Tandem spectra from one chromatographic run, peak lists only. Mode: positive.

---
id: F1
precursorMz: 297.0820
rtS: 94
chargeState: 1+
Mz: [73.0476,91.0579,225.0430,248.9885,251.0024,265.0197,266.9996,281.0504,283.0302]
I: [169,181,150,22,28,52,161,285,999]

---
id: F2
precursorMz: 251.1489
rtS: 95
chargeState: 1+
Mz: [149.0448,167.0554,169.0344,209.1023]
I: [114,999,47,191]

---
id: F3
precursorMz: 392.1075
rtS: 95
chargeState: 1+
Mz: [73.0363,91.0578,152.1148,167.0551,168.0558,169.0516,223.0645,224.0639,225.0419,225.0614,226.0426,226.0623,227.0407,228.0400,264.1113,300.0628,301.0570,302.0585]
I: [117,474,110,274,181,130,132,325,237,436,337,263,447,523,117,218,216,999]

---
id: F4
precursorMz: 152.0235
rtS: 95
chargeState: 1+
Mz: [65.9927,75.2720,108.6036]
I: [984,999,984]

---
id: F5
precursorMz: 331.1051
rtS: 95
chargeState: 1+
Mz: [85.8779,149.0289,153.8065,191.9055,229.0014,247.0117]
I: [251,248,249,246,999,890]

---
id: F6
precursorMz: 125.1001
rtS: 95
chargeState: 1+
Mz: [56.6195,59.8002,65.5632,120.0199]
I: [800,592,646,999]

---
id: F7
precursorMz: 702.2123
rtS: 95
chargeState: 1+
Mz: [71.9401,125.6551,675.3231]
I: [786,877,999]

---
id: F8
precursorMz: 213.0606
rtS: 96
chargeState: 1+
Mz: [162.9162,168.8054,171.0141,171.0314,171.0477]
I: [221,185,999,974,188]

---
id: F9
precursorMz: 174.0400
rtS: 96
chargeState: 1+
Mz: [80.0994,116.1073,151.0238,169.0344]
I: [121,130,127,999]

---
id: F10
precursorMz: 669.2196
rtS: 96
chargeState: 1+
Mz: [54.9484,59.0613,60.0899,95.0204,293.8990]
I: [534,999,474,637,779]

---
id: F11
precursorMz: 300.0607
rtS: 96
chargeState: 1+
Mz: [73.0475,91.0579,188.2185,248.7945,269.9979,282.0523,284.0280,286.0288,300.0620]
I: [17,17,15,14,30,42,81,137,999]

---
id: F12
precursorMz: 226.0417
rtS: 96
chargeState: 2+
Mz: [119.0189,120.0200,138.0300,142.0351,143.0358,161.0464,162.0670,180.0775,226.0428,228.0407,230.0006,230.0208,248.0117]
I: [28,47,28,29,87,37,29,24,604,999,41,96,27]

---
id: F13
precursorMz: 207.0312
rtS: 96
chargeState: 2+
Mz: [77.0916,98.1052,143.0359,159.6985,162.3966,167.0555,198.7706,200.2092,225.0426,227.0228]
I: [58,66,85,74,75,268,56,65,999,174]

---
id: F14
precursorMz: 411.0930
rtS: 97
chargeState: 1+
Mz: [113.1455,166.1129,233.9776,407.8953,411.0933]
I: [18,20,21,22,999]

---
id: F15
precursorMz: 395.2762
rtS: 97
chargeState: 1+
Mz: [162.9378,164.0089,210.1213,271.2965,395.2764]
I: [120,97,130,109,999]

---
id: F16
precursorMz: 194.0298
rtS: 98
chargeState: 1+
Mz: [53.4225,54.3803,57.2441,64.3268,68.0138,93.7755,131.6896,170.0544,171.0316]
I: [318,312,335,358,356,372,488,712,999]

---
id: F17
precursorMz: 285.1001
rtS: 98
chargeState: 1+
Mz: [224.0640,225.0425,225.0616,226.0428,227.0212,227.0401,229.0009,229.0200,247.0120,268.9785,270.9740]
I: [36,999,551,66,150,954,52,92,30,40,22]

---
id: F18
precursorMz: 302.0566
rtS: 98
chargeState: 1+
Mz: [203.8475,226.0446,302.0594]
I: [67,74,999]

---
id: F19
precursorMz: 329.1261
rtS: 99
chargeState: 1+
Mz: [63.0893,104.9925,118.8601,129.0181,227.0221,229.0012,253.9983,263.8635,295.3212]
I: [185,550,205,305,999,559,224,218,204]

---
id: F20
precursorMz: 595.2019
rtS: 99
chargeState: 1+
Mz: [59.0611,63.0396,168.2184,183.9103,186.9334,379.0159,478.4629]
I: [999,663,712,809,741,715,794]

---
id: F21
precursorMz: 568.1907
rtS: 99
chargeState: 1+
Mz: [51.9076,57.8952,135.0324,174.9527,178.8165,179.0020,325.8344]
I: [556,621,724,738,805,999,847]

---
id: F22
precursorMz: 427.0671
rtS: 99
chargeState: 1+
Mz: [62.4112,143.4515,186.4834,412.1503,422.2447]
I: [689,822,834,999,945]

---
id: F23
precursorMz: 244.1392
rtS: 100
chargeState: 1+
Mz: [65.0163,101.0089,119.0192,137.0294,142.0349,160.0454,161.0417,161.0658,179.0763,184.0817,184.1371,203.1120,228.0400]
I: [22,98,999,691,630,303,35,879,795,53,25,30,44]

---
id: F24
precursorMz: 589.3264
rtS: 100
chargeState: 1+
Mz: [59.0612,64.0770,194.8643,307.1165,316.2918,383.8757,418.4139,422.4871,475.2389]
I: [999,189,245,231,229,233,216,220,285]

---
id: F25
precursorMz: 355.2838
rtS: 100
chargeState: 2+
Mz: [69.0705,71.0861,73.0475,81.0705,83.0862,91.0579,95.0859,109.0681,109.1017,155.1429,266.9987,268.9783,285.0093,303.0198]
I: [23,23,274,27,24,999,35,27,22,23,25,83,589,98]

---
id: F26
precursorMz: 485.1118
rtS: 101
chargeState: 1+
Mz: [150.1147,198.1687,209.1177,230.1741,485.1123]
I: [15,16,23,18,999]

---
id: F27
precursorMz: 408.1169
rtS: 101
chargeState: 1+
Mz: [53.9179,73.0475,91.0579,128.9371,129.8452,139.9797,164.0117,277.9655,296.8780,342.9970,344.9753,359.0274,370.7697]
I: [74,180,999,84,103,89,105,92,99,274,330,595,95]

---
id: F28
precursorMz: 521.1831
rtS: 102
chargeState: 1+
Mz: [59.0612,60.9637,197.0976,223.0630,229.7686,299.0621,339.6962,441.8737]
I: [999,64,88,136,94,150,94,81]

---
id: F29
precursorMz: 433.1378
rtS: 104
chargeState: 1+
Mz: [91.0579,109.8928,343.8886,359.0273]
I: [999,272,341,400]

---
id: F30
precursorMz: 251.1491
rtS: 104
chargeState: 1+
Mz: [135.0810,149.0448,167.0554,169.0349,209.1024]
I: [23,130,999,42,205]

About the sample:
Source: Homo sapiens
MS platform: Thermo Scientific Q Exactive Orbitrap
Clinical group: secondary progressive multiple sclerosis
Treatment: intracerebroventricular transplantation of allogeneic neural stem cells
Method: lipidomics positive mode
Material: cerebrospinal fluid
Time: 12 months after transplantation
Sample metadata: time group: FU12
Dataset: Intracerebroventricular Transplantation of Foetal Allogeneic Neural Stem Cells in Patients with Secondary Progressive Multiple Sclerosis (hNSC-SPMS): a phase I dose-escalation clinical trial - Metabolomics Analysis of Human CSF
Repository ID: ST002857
